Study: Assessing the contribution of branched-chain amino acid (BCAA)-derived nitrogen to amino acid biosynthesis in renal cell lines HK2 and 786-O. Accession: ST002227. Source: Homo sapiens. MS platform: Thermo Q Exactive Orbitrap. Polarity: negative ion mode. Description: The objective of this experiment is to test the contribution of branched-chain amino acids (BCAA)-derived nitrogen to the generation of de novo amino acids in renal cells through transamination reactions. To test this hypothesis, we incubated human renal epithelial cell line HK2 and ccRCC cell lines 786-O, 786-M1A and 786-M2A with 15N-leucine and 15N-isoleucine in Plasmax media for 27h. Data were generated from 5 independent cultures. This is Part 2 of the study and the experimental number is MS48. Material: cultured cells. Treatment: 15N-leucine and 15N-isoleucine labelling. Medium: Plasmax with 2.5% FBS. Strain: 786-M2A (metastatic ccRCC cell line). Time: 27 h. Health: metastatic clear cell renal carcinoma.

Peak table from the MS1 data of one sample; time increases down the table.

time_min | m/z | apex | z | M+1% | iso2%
13.89 | 422.087 | 1.1e5 | - | - | -
13.89 | 330.861 | 9.8e4 | - | - | -
13.89 | 135.056 | 6.8e4 | - | - | -
13.89 | 122.025 | 5.7e4 | - | - | -
13.91 | 180.066 | 5.9e4 | - | - | -
13.93 | 252.884 | 2.4e5 | - | - | -
13.93 | 94.993 | 2.1e5 | - | - | -
13.93 | 251.961 | 8.9e4 | - | - | -
13.95 | 161.045 | 7.2e4 | - | - | -
13.97 | 157.123 | 9.5e5 | - | - | -
13.97 | 84.009 | 7.9e5 | - | - | -
13.97 | 235.953 | 4.2e5 | - | - | -
13.97 | 332.859 | 1.1e5 | - | - | -
13.99 | 103.999 | 4.1e5 | - | - | -
13.99 | 254.882 | 2.5e5 | - | - | -
13.99 | 125.900 | 1.9e5 | - | - | -
14.02 | 102.056 | 2.5e5 | - | - | -
14.02 | 80.917 | 2.4e5 | - | - | -
14.02 | 78.919 | 1.9e5 | - | - | -
14.02 | 194.896 | 5.6e4 | - | - | -
14.04 | 117.928 | 2.3e5 | - | - | -
14.04 | 402.994 | 1.5e5 | - | - | -
14.04 | 194.902 | 1.3e5 | - | - | -
14.04 | 601.009 | 9.4e4 | - | - | -
14.04 | 484.964 | 7.2e4 | - | - | -
14.06 | 313.931 | 3.3e5 | - | - | -
14.06 | 350.860 | 2.5e5 | 1 | 27 | 13
14.10 | 99.926 | 1.2e5 | - | - | -
14.12 | 78.959 | 5.8e5 | - | - | -
14.12 | 80.917 | 2.4e5 | - | - | -
14.14 | 121.029 | 7.3e5 | - | - | -
14.14 | 138.019 | 4.7e5 | - | - | -
14.14 | 117.928 | 2.7e5 | - | - | -
14.16 | 103.999 | 3.8e5 | - | - | -
14.16 | 95.980 | 3.0e5 | - | - | -
14.16 | 99.926 | 1.3e5 | - | - | -
14.19 | 154.947 | 3.5e5 | - | - | -
14.19 | 78.919 | 1.8e5 | - | - | -
14.21 | 93.019 | 1.3e5 | - | - | -
14.23 | 117.928 | 3.0e5 | - | - | -
14.25 | 123.902 | 4.2e5 | - | - | -
14.25 | 294.867 | 6.6e4 | - | - | -
14.27 | 157.123 | 9.5e5 | - | - | -
14.29 | 118.918 | 1.4e5 | - | - | -
14.32 | 224.915 | 2.0e5 | - | - | -
14.32 | 125.900 | 1.4e5 | - | - | -
14.36 | 94.993 | 2.9e5 | - | - | -
14.36 | 80.965 | 1.5e5 | - | - | -
14.36 | 131.082 | 1.3e5 | - | - | -
14.38 | 121.029 | 6.8e5 | - | - | -
14.38 | 481.977 | 3.5e5 | 1 | 12 | -
14.38 | 96.978 | 1.8e5 | - | - | -
14.38 | 382.821 | 5.6e4 | - | - | -
14.40 | 96.960 | 1.7e5 | - | - | -
14.40 | 316.849 | 6.0e4 | - | - | -
14.44 | 138.019 | 4.6e5 | - | - | -
14.44 | 94.993 | 2.8e5 | - | - | -
14.44 | 125.900 | 1.4e5 | - | - | -
14.44 | 258.891 | 1.0e5 | - | - | -
14.49 | 85.029 | 2.4e5 | - | - | -
14.53 | 133.014 | 2.4e5 | - | - | -
14.53 | 96.971 | 9.3e4 | - | - | -
14.53 | 170.082 | 6.7e4 | - | - | -
14.56 | 123.902 | 4.2e5 | - | - | -
14.58 | 96.960 | 1.6e5 | - | - | -
14.58 | 125.900 | 1.5e5 | - | - | -
14.60 | 114.934 | 1.6e5 | - | - | -
14.62 | 209.009 | 1.3e5 | - | - | -
14.65 | 78.959 | 3.9e5 | - | - | -
14.65 | 273.883 | 3.3e5 | - | - | -
14.65 | 142.917 | 1.9e5 | - | - | -
14.65 | 274.880 | 1.4e5 | - | - | -
14.67 | 196.903 | 3.4e5 | - | - | -
14.67 | 338.988 | 2.9e5 | - | - | -
14.67 | 110.025 | 1.0e5 | - | - | -
14.67 | 194.897 | 7.0e4 | - | - | -
14.67 | 364.026 | 5.5e4 | - | - | -
14.69 | 321.059 | 8.1e5 | 1 | 14 | -
14.69 | 303.048 | 1.8e5 | - | - | -
14.69 | 342.044 | 1.6e5 | - | - | -
14.69 | 216.051 | 1.4e5 | - | - | -
14.69 | 159.527 | 1.2e5 | - | - | -
14.69 | 270.888 | 8.5e4 | - | - | -
14.69 | 137.035 | 6.5e4 | - | - | -
14.71 | 192.911 | 4.6e5 | - | - | -
14.71 | 78.959 | 3.5e5 | - | - | -
14.71 | 94.993 | 3.3e5 | - | - | -
14.71 | 240.051 | 1.3e5 | - | - | -
14.71 | 219.166 | 9.4e4 | - | - | -
14.73 | 118.927 | 9.4e4 | - | - | -
14.73 | 294.179 | 6.5e4 | - | - | -
14.75 | 138.019 | 4.5e5 | - | - | -
14.75 | 123.902 | 4.1e5 | - | - | -
14.78 | 146.966 | 4.2e5 | - | - | -
14.80 | 115.920 | 7.3e4 | - | - | -
14.80 | 194.898 | 5.9e4 | - | - | -
14.82 | 157.123 | 9.2e5 | - | - | -
14.82 | 102.056 | 2.5e5 | - | - | -
14.84 | 121.029 | 7.0e5 | - | - | -
14.84 | 117.928 | 3.4e5 | - | - | -
